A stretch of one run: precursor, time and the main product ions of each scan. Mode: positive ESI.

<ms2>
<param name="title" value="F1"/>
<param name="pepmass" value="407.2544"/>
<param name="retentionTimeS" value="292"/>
<x>113.0448 121.0408 142.0945 151.0975 183.0750 217.1572 268.1623 309.1397 349.2353 367.2327 373.2480 389.2469 390.2399 407.2530</x>
<relInt>4 13 4 3 3 4 3 4 3 3 3 17 11 100</relInt>
</ms2>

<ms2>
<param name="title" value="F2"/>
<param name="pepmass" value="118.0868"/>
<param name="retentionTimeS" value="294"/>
<x>117.0795 118.0845</x>
<relInt>14 100</relInt>
</ms2>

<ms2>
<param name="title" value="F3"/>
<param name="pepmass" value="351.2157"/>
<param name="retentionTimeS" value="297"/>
<x>99.0412 121.1012 167.1180 175.1306 185.0804 223.0952 225.1130 244.2041 257.1862 262.1433 305.1775 308.1302 349.1932 349.2328</x>
<relInt>46 38 71 77 34 53 43 36 41 38 100 43 39 44</relInt>
</ms2>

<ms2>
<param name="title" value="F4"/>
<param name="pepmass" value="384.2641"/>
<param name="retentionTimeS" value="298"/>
<x>145.1057 167.1110 175.0199 177.1625 186.1553 209.0065 263.2328 265.1609 305.1056 323.2508 326.3052 367.2793 382.2427 384.2666</x>
<relInt>38 36 29 32 34 40 30 32 31 35 38 28 37 100</relInt>
</ms2>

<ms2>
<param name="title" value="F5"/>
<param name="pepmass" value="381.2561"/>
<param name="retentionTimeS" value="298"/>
<x>129.0512 153.0931 211.1000 214.1391 217.1584 226.1270 245.1398 249.1826 306.3056 336.9979 379.2294 379.2731 379.3098 381.2583</x>
<relInt>21 18 17 17 18 20 18 33 17 18 28 18 64 100</relInt>
</ms2>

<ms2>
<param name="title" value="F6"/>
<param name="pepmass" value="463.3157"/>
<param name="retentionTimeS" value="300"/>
<x>128.0681 163.1152 165.0831 167.0965 202.1591 225.0394 225.1231 229.2047 235.1340 304.2256 419.3012 445.3040 461.2816 463.3128</x>
<relInt>10 9 9 11 10 10 10 12 9 18 13 55 15 100</relInt>
</ms2>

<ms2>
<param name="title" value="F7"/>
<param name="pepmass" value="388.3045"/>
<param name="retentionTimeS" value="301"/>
<x>132.0633 143.1030 149.0198 202.1114 260.1936 322.2649 344.8474 352.2940 370.2110 370.2866 372.3098 386.2639 386.3271 388.3053</x>
<relInt>14 11 11 9 9 16 10 11 12 15 11 17 10 100</relInt>
</ms2>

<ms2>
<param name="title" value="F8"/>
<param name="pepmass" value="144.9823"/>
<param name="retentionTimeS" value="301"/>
<x>85.0272 121.9646 144.9814</x>
<relInt>12 100 99</relInt>
</ms2>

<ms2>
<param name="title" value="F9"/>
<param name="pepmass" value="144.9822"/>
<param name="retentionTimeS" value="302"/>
<x>121.9652 144.9814</x>
<relInt>22 100</relInt>
</ms2>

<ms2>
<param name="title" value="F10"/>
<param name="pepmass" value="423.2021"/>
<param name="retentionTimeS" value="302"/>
<x>87.0461 123.0405 123.1162 147.0764 151.1051 163.0743 312.2166 354.2296 387.2264 404.2589 420.2856 421.2678 421.3147 421.3632</x>
<relInt>46 34 33 35 38 39 36 50 44 35 36 100 61 34</relInt>
</ms2>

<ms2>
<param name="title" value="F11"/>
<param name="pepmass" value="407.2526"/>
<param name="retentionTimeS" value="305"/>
<x>121.0410 122.0398 165.1005 176.1178 191.1846 221.1959 240.1376 251.2018 255.1129 307.1906 389.2435 390.2446 391.3060 407.2518</x>
<relInt>18 15 6 7 7 9 7 9 8 7 44 13 7 100</relInt>
</ms2>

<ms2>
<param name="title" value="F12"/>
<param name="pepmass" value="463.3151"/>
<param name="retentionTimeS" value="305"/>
<x>159.1161 161.1300 225.1280 226.1322 282.2698 302.2613 307.1607 322.1310 333.2373 401.2752 443.2792 445.3051 446.3002 463.3164</x>
<relInt>8 6 15 7 8 7 7 7 6 9 8 23 14 100</relInt>
</ms2>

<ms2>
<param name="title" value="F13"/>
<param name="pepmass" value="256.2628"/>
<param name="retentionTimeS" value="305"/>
<x>86.1046 101.0560 109.1088 123.1144 139.1102 143.1073 163.1114 167.1424 222.1887 227.2549 237.2206 239.0988 243.1555 256.2592</x>
<relInt>6 10 7 9 8 8 8 6 14 9 7 9 8 100</relInt>
</ms2>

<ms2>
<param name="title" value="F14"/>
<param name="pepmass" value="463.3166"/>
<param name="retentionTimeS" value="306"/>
<x>177.1453 179.1210 217.1693 234.1835 258.2177 259.2254 282.2786 302.2511 401.2718 445.3089 446.2992 461.1781 461.2588 463.3178</x>
<relInt>8 10 9 9 8 11 21 9 16 20 9 8 13 100</relInt>
</ms2>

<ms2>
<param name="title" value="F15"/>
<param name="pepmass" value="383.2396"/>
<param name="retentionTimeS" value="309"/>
<x>158.0947 173.0566 201.0897 228.2328 242.0393 259.1668 303.3130 307.2687 367.2616 367.2991 368.2972 381.2009 381.2608 383.2395</x>
<relInt>5 3 3 3 4 4 3 3 3 5 3 3 47 100</relInt>
</ms2>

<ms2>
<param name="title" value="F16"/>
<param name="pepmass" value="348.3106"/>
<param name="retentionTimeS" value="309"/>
<x>123.0823 123.1212 148.0696 217.1493 269.2096 282.2749 285.1818 294.2810 302.2539 304.2527 306.2457 330.2958 346.2405 348.3065</x>
<relInt>9 12 12 11 10 9 9 9 17 9 9 27 10 100</relInt>
</ms2>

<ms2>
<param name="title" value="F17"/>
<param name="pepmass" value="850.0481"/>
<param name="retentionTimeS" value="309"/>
<x>280.2613 298.2800 299.9253 329.9748 451.9480 491.2554 523.9479 543.9734 675.9825 695.9951 807.9936 808.9982 848.5443 850.0470</x>
<relInt>20 6 10 7 8 6 12 7 20 10 100 11 10 36</relInt>
</ms2>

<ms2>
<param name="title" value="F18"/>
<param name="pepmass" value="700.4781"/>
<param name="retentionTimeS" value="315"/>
<x>238.2545 250.2533 268.2629 269.2686 286.2736 287.2753 288.2859 700.4777</x>
<relInt>6 6 100 15 85 16 3 7</relInt>
</ms2>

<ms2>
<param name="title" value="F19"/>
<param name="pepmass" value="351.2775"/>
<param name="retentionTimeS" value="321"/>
<x>95.0849 101.0735 141.1037 142.1039 149.1311 176.1523 205.2125 213.0883 231.2175 235.1798 274.2155 291.2427 292.2451 333.2770</x>
<relInt>36 18 42 16 29 18 16 15 40 25 21 100 39 16</relInt>
</ms2>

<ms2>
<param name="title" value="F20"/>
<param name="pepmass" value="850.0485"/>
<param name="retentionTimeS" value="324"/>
<x>288.2856 299.9312 308.1172 338.1293 344.3157 359.9479 412.9416 543.9656 563.9606 675.9637 807.9938 808.9916 847.4855 850.0493</x>
<relInt>10 8 9 8 7 15 7 15 7 15 100 18 7 63</relInt>
</ms2>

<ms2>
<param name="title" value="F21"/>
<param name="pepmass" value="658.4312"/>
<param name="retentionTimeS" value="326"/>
<x>278.2769 282.2792 288.2776 300.2814 306.2827 308.2965 309.2978 326.3068 337.1075 338.1045 344.3170 345.2048 345.3186 380.2455</x>
<relInt>5 4 3 7 3 35 8 17 5 3 100 3 10 4</relInt>
</ms2>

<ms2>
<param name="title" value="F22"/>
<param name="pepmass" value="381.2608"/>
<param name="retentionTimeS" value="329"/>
<x>112.0740 175.1459 229.2016 239.1161 259.0957 263.1885 283.1931 291.1617 297.1945 304.2469 364.2515 379.2056 379.2514 381.2659</x>
<relInt>15 15 15 14 13 16 13 16 14 17 16 26 46 100</relInt>
</ms2>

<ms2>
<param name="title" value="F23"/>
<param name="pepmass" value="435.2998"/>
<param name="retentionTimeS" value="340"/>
<x>93.0720 144.0848 180.0827 197.1225 205.0964 208.1162 228.0973 243.1047 265.1558 299.1858 405.1597 418.2690 419.2706 435.2979</x>
<relInt>6 5 7 4 5 5 5 7 5 5 4 33 6 100</relInt>
</ms2>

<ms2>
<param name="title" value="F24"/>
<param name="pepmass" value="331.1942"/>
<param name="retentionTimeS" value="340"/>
<x>127.1032 145.0634 163.1483 187.1457 193.1013 207.1208 221.1504 227.1783 251.2001 253.2124 271.2039 272.2057 293.2994 315.2352</x>
<relInt>8 9 19 8 11 8 12 9 9 16 100 26 8 52</relInt>
</ms2>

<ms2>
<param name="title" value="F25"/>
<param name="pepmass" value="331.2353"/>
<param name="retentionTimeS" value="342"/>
<x>89.0579 109.0994 134.1030 189.1623 247.1896 253.2139 255.2313 271.2024 272.2072 291.2462 294.3132 296.3267 315.2289 329.2121</x>
<relInt>8 7 7 7 6 18 8 100 19 9 7 7 15 6</relInt>
</ms2>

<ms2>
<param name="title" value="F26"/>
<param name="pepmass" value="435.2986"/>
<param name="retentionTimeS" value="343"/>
<x>95.0814 158.0979 188.0635 191.1786 205.0949 233.1443 244.1270 250.1687 273.1687 280.1363 323.1358 357.3320 419.2685 433.2538</x>
<relInt>84 60 70 56 60 57 62 53 61 54 53 53 54 100</relInt>
</ms2>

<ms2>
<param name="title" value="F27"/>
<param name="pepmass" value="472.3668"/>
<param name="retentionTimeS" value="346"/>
<x>114.0980 123.1169 133.1035 140.0134 179.1053 207.1401 231.1891 236.1491 282.2752 393.3271 400.2283 438.2359 470.3155 470.3876</x>
<relInt>14 16 13 12 14 14 13 100 12 23 13 13 15 35</relInt>
</ms2>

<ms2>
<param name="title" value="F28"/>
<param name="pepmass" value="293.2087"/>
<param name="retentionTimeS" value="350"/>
<x>91.0558 101.0586 109.1002 121.1048 141.0932 179.0212 180.0698 205.1564 215.1869 275.1988 277.2109 291.1936 291.2473 293.2079</x>
<relInt>6 5 5 8 5 6 6 7 6 17 12 36 6 100</relInt>
</ms2>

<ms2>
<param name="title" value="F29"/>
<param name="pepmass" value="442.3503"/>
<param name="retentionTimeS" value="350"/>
<x>85.0289 89.0545 102.0296 110.0943 145.0498 177.0912 229.1483 252.2668 269.1398 312.0386 381.3194 385.1156 403.2422 442.3522</x>
<relInt>12 14 17 11 12 11 12 12 10 13 12 11 12 100</relInt>
</ms2>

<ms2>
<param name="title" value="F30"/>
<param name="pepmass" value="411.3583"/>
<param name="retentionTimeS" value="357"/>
<x>85.0292 129.0638 129.1017 130.0868 139.1174 161.0960 193.1979 204.0893 205.0821 371.1709 393.3127 409.2497 409.2925 411.3620</x>
<relInt>13 13 21 11 14 17 11 11 13 13 17 13 25 100</relInt>
</ms2>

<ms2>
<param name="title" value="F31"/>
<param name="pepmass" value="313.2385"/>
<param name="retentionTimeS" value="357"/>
<x>132.1003 161.0957 177.1536 187.1463 217.1620 249.2270 255.2373 262.0980 262.2913 278.1811 296.2962 297.2970 311.2203 311.3210</x>
<relInt>58 16 38 19 33 28 39 12 13 5 100 34 14 34</relInt>
</ms2>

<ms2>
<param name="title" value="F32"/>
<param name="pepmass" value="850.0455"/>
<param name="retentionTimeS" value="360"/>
<x>143.1068 227.9273 245.9353 248.9121 319.9269 431.9468 465.2388 543.9471 563.9508 675.9712 807.9941 808.9891 809.9904 850.0449</x>
<relInt>3 7 4 3 6 4 4 4 4 22 100 14 3 28</relInt>
</ms2>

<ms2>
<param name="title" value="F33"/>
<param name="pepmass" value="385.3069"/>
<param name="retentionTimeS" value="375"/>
<x>84.0475 102.0564 115.0746 130.0464 148.0831 157.0942 217.1526 227.1983 249.1801 264.2340 277.2098 280.2209 312.2531 342.2489</x>
<relInt>75 68 65 100 67 62 75 87 67 61 62 61 68 80</relInt>
</ms2>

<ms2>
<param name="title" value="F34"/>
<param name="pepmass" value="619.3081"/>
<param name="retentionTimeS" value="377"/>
<x>89.0576 109.1039 133.0830 293.2119 319.2252 320.2589 321.2379 327.1857 335.1313 346.2354 393.9719 539.4146 541.4124 619.3087</x>
<relInt>11 12 12 14 46 15 33 11 26 12 21 45 14 100</relInt>
</ms2>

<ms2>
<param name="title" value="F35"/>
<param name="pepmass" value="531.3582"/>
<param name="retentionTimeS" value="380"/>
<x>89.0600 165.0923 166.0921 206.0510 240.1275 311.1141 387.2556 413.2635 414.2588 415.2859 471.2975 473.3119 529.3542 531.3547</x>
<relInt>5 3 3 3 3 3 4 3 3 5 5 5 15 100</relInt>
</ms2>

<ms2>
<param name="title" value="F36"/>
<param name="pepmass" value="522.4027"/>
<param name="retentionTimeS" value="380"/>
<x>99.0453 183.1028 199.1484 227.1995 243.1904 295.1973 353.2914 439.2393 503.9240 505.3396 519.3585 520.3791 520.4378 522.4011</x>
<relInt>14 14 20 30 18 14 13 14 12 18 15 27 16 100</relInt>
</ms2>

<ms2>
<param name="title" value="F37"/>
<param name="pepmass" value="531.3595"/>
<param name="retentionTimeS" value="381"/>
<x>76.0702 95.0830 97.0679 167.0642 213.1089 243.1592 247.2384 287.1567 323.2186 385.2219 411.2480 413.2780 529.3493 531.3541</x>
<relInt>3 4 4 3 3 4 4 4 3 3 4 7 16 100</relInt>
</ms2>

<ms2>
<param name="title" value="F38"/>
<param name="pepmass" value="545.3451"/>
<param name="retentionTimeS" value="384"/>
<x>113.0961 184.0978 235.1363 242.2947 249.1443 251.1366 293.2535 329.2109 330.2036 343.2300 376.2646 387.2462 429.2636 545.3436</x>
<relInt>9 10 11 10 11 18 10 35 10 30 9 9 11 100</relInt>
</ms2>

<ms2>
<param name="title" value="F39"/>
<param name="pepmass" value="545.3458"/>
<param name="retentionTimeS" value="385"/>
<x>133.0900 164.1249 175.1064 248.2108 329.2069 330.2167 342.2208 343.2229 357.2345 371.2068 387.2520 487.2840 543.3306 545.3447</x>
<relInt>9 8 8 7 17 10 12 38 8 10 27 8 11 100</relInt>
</ms2>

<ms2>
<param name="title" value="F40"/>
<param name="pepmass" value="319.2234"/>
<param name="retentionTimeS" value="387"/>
<x>173.1307 262.1787 275.1964 289.1912 290.1785 290.2257 292.0757 301.2090 317.0961 317.1310 317.2211 319.2231</x>
<relInt>12 8 8 3 2 2 4 7 7 4 20 100</relInt>
</ms2>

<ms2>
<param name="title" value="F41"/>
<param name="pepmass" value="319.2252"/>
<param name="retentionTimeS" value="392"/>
<x>99.0835 123.1255 135.1191 151.0924 163.1072 187.1295 237.1608 241.1372 277.1906 285.2418 303.2440 317.2177 317.3158 319.2230</x>
<relInt>1 2 2 2 2 2 2 2 3 2 2 5 2 100</relInt>
</ms2>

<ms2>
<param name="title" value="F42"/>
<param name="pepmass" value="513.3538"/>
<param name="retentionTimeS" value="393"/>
<x>147.1051 247.1610 249.1485 252.0466 289.1848 327.2357 397.2686 440.2890 450.3094 495.3679 496.4138 510.3813 511.3337 513.3525</x>
<relInt>1 2 1 1 2 1 3 1 1 2 1 2 2 100</relInt>
</ms2>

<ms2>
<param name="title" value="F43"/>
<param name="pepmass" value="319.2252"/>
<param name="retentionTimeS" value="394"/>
<x>95.0839 145.0951 193.1614 211.0988 226.1339 247.2369 277.1100 283.2666 285.2392 299.2767 301.2666 303.2572 317.2108 319.2230</x>
<relInt>3 2 2 2 3 2 3 5 3 3 2 5 5 100</relInt>
</ms2>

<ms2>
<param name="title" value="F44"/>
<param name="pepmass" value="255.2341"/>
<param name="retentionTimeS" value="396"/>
<x>95.0828 97.0976 100.0772 109.1006 143.1024 164.1591 168.1470 179.0731 195.1744 197.1909 213.1817 215.1974 219.2074 237.2205</x>
<relInt>19 20 19 19 41 20 22 24 24 34 23 100 32 85</relInt>
</ms2>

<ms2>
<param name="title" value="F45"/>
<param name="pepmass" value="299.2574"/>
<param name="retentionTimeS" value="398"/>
<x>113.0963 121.0617 121.1072 127.1151 153.1263 177.1705 182.1587 183.1407 207.1780 235.2047 257.2462 279.2194 283.2596 299.2545</x>
<relInt>29 33 32 35 36 33 43 40 29 37 46 29 37 100</relInt>
</ms2>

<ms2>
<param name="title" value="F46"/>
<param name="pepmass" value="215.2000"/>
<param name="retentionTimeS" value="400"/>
<x>95.0866 215.2018</x>
<relInt>14 100</relInt>
</ms2>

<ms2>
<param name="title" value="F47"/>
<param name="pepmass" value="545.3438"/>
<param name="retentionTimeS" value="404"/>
<x>123.0420 249.1496 259.1308 262.1901 303.1945 329.2102 330.2141 331.2221 343.2223 371.2208 387.2488 430.2655 543.3550 545.3456</x>
<relInt>9 3 11 4 6 100 20 7 19 20 15 4 5 95</relInt>
</ms2>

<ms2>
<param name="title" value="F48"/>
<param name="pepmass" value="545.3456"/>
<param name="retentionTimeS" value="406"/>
<x>175.0725 243.1721 259.1311 303.1928 329.2073 330.2101 331.2248 343.2252 344.2280 371.2230 372.2217 386.2381 387.2497 545.3456</x>
<relInt>2 5 6 3 92 18 7 17 5 15 6 4 10 100</relInt>
</ms2>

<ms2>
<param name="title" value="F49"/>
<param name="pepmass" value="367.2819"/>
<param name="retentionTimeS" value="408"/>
<x>161.0636 173.0421 180.1763 223.1371 238.0420 284.2704 320.3041 324.3243 333.2773 365.1413 365.2133 365.2694 365.3089 367.2809</x>
<relInt>3 2 3 3 3 2 3 17 3 2 3 11 3 100</relInt>
</ms2>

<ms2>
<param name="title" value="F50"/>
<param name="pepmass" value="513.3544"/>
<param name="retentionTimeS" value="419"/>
<x>133.0846 165.0954 239.1427 289.1771 311.2396 397.2721 399.2887 435.3664 436.3723 455.3142 510.2770 511.2806 511.3347 513.3525</x>
<relInt>3 2 4 6 3 4 3 30 7 4 3 4 17 100</relInt>
</ms2>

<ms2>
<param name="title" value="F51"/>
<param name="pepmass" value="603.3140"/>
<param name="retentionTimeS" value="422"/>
<x>195.0601 239.0908 391.2793 483.3654 484.3626 499.3492 523.3494 523.4193 525.3614 601.3854 603.3149</x>
<relInt>1 1 1 7 2 1 1 3 1 1 100</relInt>
</ms2>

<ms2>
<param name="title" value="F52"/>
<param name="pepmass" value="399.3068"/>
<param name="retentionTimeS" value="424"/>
<x>107.0677 143.1064 148.9940 162.0563 163.1523 175.1540 179.0445 186.0745 213.1275 225.0504 267.2360 287.2691 397.2713 399.3110</x>
<relInt>1 1 1 1 1 1 1 1 2 1 1 1 13 100</relInt>
</ms2>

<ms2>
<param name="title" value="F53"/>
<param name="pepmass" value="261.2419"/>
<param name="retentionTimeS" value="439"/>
<x>103.0755 107.0826 121.1003 125.0976 149.1302 161.1311 175.1169 178.1690 189.1667 200.2108 201.1989 243.2311 244.1661 245.2281</x>
<relInt>43 43 70 41 49 51 46 49 51 73 40 100 50 43</relInt>
</ms2>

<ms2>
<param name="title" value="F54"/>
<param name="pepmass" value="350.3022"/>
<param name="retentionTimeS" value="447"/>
<x>81.0704 107.0837 119.0495 123.1208 129.0730 131.0835 133.0883 153.1001 161.1302 289.2725 333.2725 348.2615 348.3174 350.3011</x>
<relInt>1 1 1 1 1 1 1 1 1 1 1 2 1 100</relInt>
</ms2>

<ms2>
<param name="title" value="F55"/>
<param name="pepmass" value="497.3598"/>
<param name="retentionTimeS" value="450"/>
<x>127.0484 133.0850 207.0998 223.1842 229.1535 271.2465 273.1811 343.2348 354.2213 381.2756 494.4047 495.3461 495.4196 497.3573</x>
<relInt>2 5 3 3 3 3 2 3 2 14 3 15 2 100</relInt>
</ms2>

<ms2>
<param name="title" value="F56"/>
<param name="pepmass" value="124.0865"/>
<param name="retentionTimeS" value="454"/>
<x>105.9506 124.0851</x>
<relInt>5 100</relInt>
</ms2>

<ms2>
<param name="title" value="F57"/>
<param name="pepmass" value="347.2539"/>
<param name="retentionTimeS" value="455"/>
<x>95.0872 133.1051 149.1357 187.1125 203.1401 239.2390 271.2338 303.1863 307.2548 327.1841 345.1750 345.2308 345.2610 347.2519</x>
<relInt>2 3 1 2 2 2 2 2 2 1 1 2 2 100</relInt>
</ms2>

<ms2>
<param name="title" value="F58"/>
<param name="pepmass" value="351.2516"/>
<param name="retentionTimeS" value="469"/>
<x>95.0881 99.0841 113.0234 149.1314 163.0746 175.1160 207.1794 253.2549 271.2692 279.2320 305.2464 335.2862 349.2695 351.2521</x>
<relInt>4 4 5 4 4 4 4 4 4 5 6 4 90 100</relInt>
</ms2>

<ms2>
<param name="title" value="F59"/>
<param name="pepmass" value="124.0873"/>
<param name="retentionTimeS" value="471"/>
<x>123.0789 123.0938 123.9640 124.0864 124.1200</x>
<relInt>11 8 39 100 4</relInt>
</ms2>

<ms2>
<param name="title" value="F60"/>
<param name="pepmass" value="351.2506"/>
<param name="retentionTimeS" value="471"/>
<x>113.0206 117.0702 121.1050 151.1118 155.1443 199.1590 269.2758 271.2555 288.2402 333.2751 349.1635 349.2708 349.3459 351.2490</x>
<relInt>4 4 6 4 23 4 4 4 5 6 5 100 4 41</relInt>
</ms2>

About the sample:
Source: Homo sapiens
Mass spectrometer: maXis
Preparation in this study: Skin swabs from face locations; LC-MS/MS on a maXis QTOF instrument.
This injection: material: facial skin swab; time: day 14, 4 hours after use; treatment: Colgate facial cleanser
Project: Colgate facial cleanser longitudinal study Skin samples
